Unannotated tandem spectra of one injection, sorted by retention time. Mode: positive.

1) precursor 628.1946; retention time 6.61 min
223.0452=578, 225.0254=299, 266.9845=185, 281.0354=143, 284.9962=396, 285.9991=130, 286.9970=118, 299.0492=560, 300.0502=178, 355.0600=999, 356.0612=302, 357.0585=169, 359.0194=310, 625.0344=122

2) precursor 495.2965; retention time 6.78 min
495.2957=999, 495.3761=68

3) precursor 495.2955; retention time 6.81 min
251.0276=50, 437.1858=64, 493.2114=50, 495.2956=999

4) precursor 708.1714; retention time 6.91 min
224.0452=80, 284.9967=65, 286.9920=64, 299.0468=67, 300.0519=64, 301.0462=86, 355.0643=72, 356.0593=113, 357.0606=198, 358.0609=86, 359.0550=68, 360.0191=67, 537.4814=73, 708.1699=999

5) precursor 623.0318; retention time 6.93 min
289.9291=68, 331.9432=134, 351.9496=91, 393.9622=248, 413.9698=153, 415.9660=140, 455.9823=197, 457.9797=71, 475.9899=258, 477.9852=375, 540.0037=999, 541.0068=91, 558.0150=326, 623.0318=819

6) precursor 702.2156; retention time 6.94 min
167.0320=113, 223.0457=396, 224.0449=138, 225.0268=199, 281.0366=128, 284.9951=405, 299.0486=514, 300.0506=117, 355.0597=999, 356.0607=472, 357.0586=200, 359.0190=413, 371.0925=196, 429.0811=207

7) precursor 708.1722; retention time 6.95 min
223.0464=79, 286.9964=52, 299.0548=61, 300.0502=93, 301.0499=53, 355.0632=76, 356.0601=62, 357.0611=163, 358.0585=61, 359.0251=57, 359.0573=61, 432.0841=61, 537.4896=82, 708.1694=999

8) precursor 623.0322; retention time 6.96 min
289.9306=92, 331.9432=138, 351.9507=97, 393.9629=278, 413.9703=171, 415.9666=158, 455.9829=214, 457.9768=61, 475.9894=243, 477.9854=386, 540.0043=999, 541.0059=85, 558.0154=360, 623.0316=839

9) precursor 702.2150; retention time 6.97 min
194.9810=342, 223.0448=295, 225.0230=234, 284.9968=407, 299.0481=460, 300.0480=232, 341.0110=143, 355.0597=999, 356.0611=436, 357.0565=188, 359.0200=442, 360.0201=177, 371.0926=154, 429.0815=169

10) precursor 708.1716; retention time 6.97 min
223.0465=180, 226.0306=159, 299.0510=174, 299.2500=154, 356.0613=162, 358.0510=187, 359.0529=172, 362.0154=124, 537.4816=435, 538.4923=184, 551.3183=175, 607.3952=213, 608.3969=170, 708.1740=999

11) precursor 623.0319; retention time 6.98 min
289.9290=103, 331.9435=153, 351.9513=105, 393.9636=257, 413.9705=164, 415.9659=155, 455.9823=232, 457.9790=77, 475.9898=296, 477.9855=399, 540.0046=999, 541.0059=100, 558.0145=343, 623.0320=845

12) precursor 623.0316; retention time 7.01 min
289.9299=87, 331.9436=131, 351.9508=90, 393.9630=256, 413.9689=160, 415.9653=139, 455.9825=217, 457.9788=63, 475.9895=225, 477.9851=361, 540.0043=999, 541.0042=96, 558.0143=314, 623.0316=835

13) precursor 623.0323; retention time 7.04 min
289.9304=88, 331.9431=131, 351.9489=114, 393.9632=259, 413.9704=202, 415.9655=173, 455.9824=227, 457.9789=67, 475.9901=266, 477.9853=421, 540.0035=999, 541.0065=97, 558.0143=362, 623.0318=791

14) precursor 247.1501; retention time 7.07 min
107.0283=89, 120.0522=114, 124.0575=999, 125.0607=81, 148.0605=292, 154.0486=120, 165.0894=97

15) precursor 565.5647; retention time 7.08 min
281.2817=158, 282.2661=836, 283.2700=189, 284.2774=59, 299.2936=120, 300.2957=57, 309.3114=124, 310.2993=999, 311.3025=174, 327.3241=228, 328.3264=62

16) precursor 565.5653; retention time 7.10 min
281.2822=108, 282.2653=900, 283.2684=144, 299.2918=204, 300.3006=42, 309.3174=124, 310.2979=999, 311.3031=207, 312.3135=40, 327.3234=201, 328.3310=40

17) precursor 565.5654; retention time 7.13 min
281.2800=120, 282.2652=985, 283.2695=198, 284.2725=37, 299.2922=190, 300.2945=44, 309.3136=148, 310.2982=999, 311.3021=215, 312.3099=41, 327.3256=188, 328.3290=50, 565.5638=38

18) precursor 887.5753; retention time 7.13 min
194.9793=24, 299.2497=17, 300.2447=11, 523.4691=12, 645.3472=118, 646.3450=33, 647.3482=17, 717.4758=19, 887.5759=999

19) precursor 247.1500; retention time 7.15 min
83.0248=40, 98.0262=37, 107.0277=57, 120.0505=143, 124.0573=999, 125.0522=35, 148.0601=280, 154.0480=98, 165.0878=93

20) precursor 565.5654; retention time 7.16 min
281.2811=180, 282.2653=944, 283.2694=267, 284.2782=35, 299.2922=190, 300.2963=41, 309.3151=163, 310.2985=999, 311.3020=217, 327.3247=167, 328.3271=60

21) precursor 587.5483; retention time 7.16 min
413.9742=12, 419.1166=12, 437.1901=14, 475.9893=14, 558.0120=106, 585.4416=12, 585.4883=17, 586.0453=36, 587.5461=999

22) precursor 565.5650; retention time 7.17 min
281.2803=152, 282.2654=999, 283.2685=219, 299.2933=152, 300.2947=48, 309.3126=148, 310.2990=879, 311.3024=248, 327.3262=119, 328.3281=32, 565.5615=36

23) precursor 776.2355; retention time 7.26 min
223.0452=295, 225.0242=125, 281.0377=128, 284.9957=318, 299.0494=496, 300.0512=131, 341.0081=104, 355.0602=999, 356.0597=338, 357.0586=285, 359.0199=423, 371.0915=302, 372.0929=119, 429.0810=239

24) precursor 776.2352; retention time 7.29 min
223.0462=311, 225.0270=131, 284.9964=251, 299.0489=555, 300.0499=177, 341.0066=154, 355.0600=999, 356.0612=429, 357.0575=249, 359.0181=475, 360.0182=181, 371.0914=326, 372.0946=124, 429.0821=171

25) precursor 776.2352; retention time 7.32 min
223.0434=267, 225.0238=159, 281.0357=194, 284.9951=291, 299.0492=629, 300.0487=218, 355.0592=999, 356.0599=535, 357.0597=238, 359.0214=516, 360.0212=201, 371.0909=217, 429.0845=243, 430.0826=162

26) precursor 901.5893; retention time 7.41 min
285.2276=20, 299.2426=21, 538.4946=22, 569.3867=17, 631.3306=39, 645.3530=59, 646.3573=23, 659.3578=27, 685.4267=19, 901.5891=999

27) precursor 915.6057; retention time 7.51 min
299.2456=24, 365.1029=16, 645.3494=61, 646.3443=31, 673.3818=30, 674.3896=18, 915.6068=999

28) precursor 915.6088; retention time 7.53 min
194.9929=9, 299.2478=25, 327.2762=14, 328.2818=15, 552.5065=13, 553.5184=8, 645.3461=48, 646.3396=14, 673.3831=31, 674.3737=9, 915.6076=999

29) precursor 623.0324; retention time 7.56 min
289.9288=74, 331.9427=127, 351.9511=89, 393.9628=232, 413.9689=162, 415.9655=141, 455.9828=220, 457.9787=69, 475.9892=243, 477.9849=435, 540.0043=999, 541.0068=92, 558.0146=322, 623.0324=869

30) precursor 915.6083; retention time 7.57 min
194.9791=21, 645.3418=67, 673.3787=26, 856.2063=29, 915.6056=999

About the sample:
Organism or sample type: Staphylococcus sp.
Mass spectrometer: impact HD
Preparation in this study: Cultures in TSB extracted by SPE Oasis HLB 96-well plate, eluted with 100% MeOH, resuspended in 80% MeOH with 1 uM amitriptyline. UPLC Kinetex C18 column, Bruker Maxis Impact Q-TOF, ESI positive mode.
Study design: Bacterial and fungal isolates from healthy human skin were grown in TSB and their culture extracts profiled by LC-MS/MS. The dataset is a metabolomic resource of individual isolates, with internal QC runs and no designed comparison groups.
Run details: medium: TSB; material: culture extract of skin isolate; extract: SPE HLB, 100% MeOH elution; setting: human skin isolate
Project: Human Skin Microbiome Isolates
Tags: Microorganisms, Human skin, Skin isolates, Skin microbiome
